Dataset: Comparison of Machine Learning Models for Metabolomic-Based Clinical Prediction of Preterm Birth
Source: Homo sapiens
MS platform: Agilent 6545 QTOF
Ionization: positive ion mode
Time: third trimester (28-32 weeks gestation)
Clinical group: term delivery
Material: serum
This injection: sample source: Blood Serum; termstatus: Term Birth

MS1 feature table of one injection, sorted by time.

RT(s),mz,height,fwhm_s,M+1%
787,583.392,1.1e3,7,-
787,613.441,2.4e3,6,-
787,140.068,2.1e3,9,-
787,637.439,1.7e3,7,37
787,631.452,1.6e3,5,-
788,543.400,2.7e3,10,29
788,579.360,1.5e3,5,38
788,541.384,3.1e3,5,30
788,616.461,2.5e3,7,-
788,611.424,2.1e3,6,35
788,633.468,1.7e3,7,36
788,559.393,1.7e3,5,29
789,463.374,4.4e3,3,26
789,517.348,2.0e3,3,29
789,437.192,1.7e3,18,-
789,545.415,1.5e3,8,-
789,675.377,1.1e3,4,36
789,485.356,9.5e2,4,-
789,579.399,1.0e3,4,34
789,533.379,9.7e2,6,35
789,558.471,2.5e3,4,34
789,519.399,1.3e3,5,30
790,423.343,1.4e3,3,23
790,495.340,1.6e3,7,34
791,539.366,2.9e3,7,28
792,515.368,3.8e3,8,29
792,341.177,8.4e2,10,-
793,495.402,1.5e3,5,32
794,407.169,9.1e2,12,-
794,339.181,2.2e3,12,20
794,540.460,9.7e2,5,-
798,365.197,9.7e2,4,-
801,409.234,1.3e3,5,-
804,460.267,1.2e3,77,-
808,471.340,9.1e2,5,-
809,409.234,1.7e3,4,27
814,515.369,2.2e3,4,33
825,245.879,1.1e3,34,-
828,591.458,8.8e2,15,-
839,494.564,1.5e3,82,-
840,243.883,2.7e3,34,-
840,103.955,4.3e3,95,-
841,284.910,1.8e3,34,-
845,640.549,3.9e3,5,34
845,426.248,1.2e3,6,-
845,612.517,9.1e2,5,33
846,140.067,8.4e2,6,-
846,639.455,3.1e3,4,30
846,595.492,1.6e3,6,42
846,382.223,1.6e3,5,20
846,181.158,1.5e3,4,-
846,553.337,9.5e2,5,-
846,541.382,3.0e3,3,32
846,199.169,1.9e3,4,-
847,341.197,1.4e3,5,23
847,450.211,1.0e3,5,-
852,396.346,1.6e3,6,26
853,418.328,2.2e3,5,-
853,441.403,1.5e3,6,-
861,365.134,1.3e3,86,-
864,619.488,9.8e2,7,-
866,413.264,1.2e3,4,-
869,105.954,1.9e3,90,-
869,122.096,1.1e3,92,-
870,393.296,1.6e3,5,27
871,124.087,1.9e3,92,-
876,299.138,2.0e3,5,19
876,641.188,9.7e2,6,33
877,584.261,2.3e3,8,-
878,617.473,9.1e2,22,-
882,117.959,2.0e3,15,-
882,338.340,3.1e3,7,-
882,125.972,1.1e3,19,-
883,84.945,2.4e3,18,-
883,642.564,1.8e3,5,35
883,87.936,2.1e3,15,-
883,57.934,1.2e3,15,-
883,71.990,1.2e3,9,-
883,162.944,9.1e2,13,-
883,70.495,8.9e2,8,-
883,101.964,4.2e3,20,-
883,91.008,2.3e3,11,-
884,128.962,1.8e3,16,-
884,92.503,1.8e3,10,-
885,141.983,3.1e3,16,-
885,78.999,1.4e3,9,-
885,86.941,9.8e2,18,-
885,85.941,5.1e3,18,-
885,115.963,4.8e3,15,-
885,284.910,4.1e3,15,19
885,138.980,1.9e3,9,-
885,113.947,1.0e3,21,-
885,114.956,5.6e3,15,-
885,124.964,3.3e3,10,-
885,160.949,2.1e3,13,-
885,116.952,2.0e3,16,-
885,188.978,2.0e3,18,-
885,252.972,1.6e3,14,-
885,92.005,1.5e3,9,-
885,111.020,1.2e3,14,-
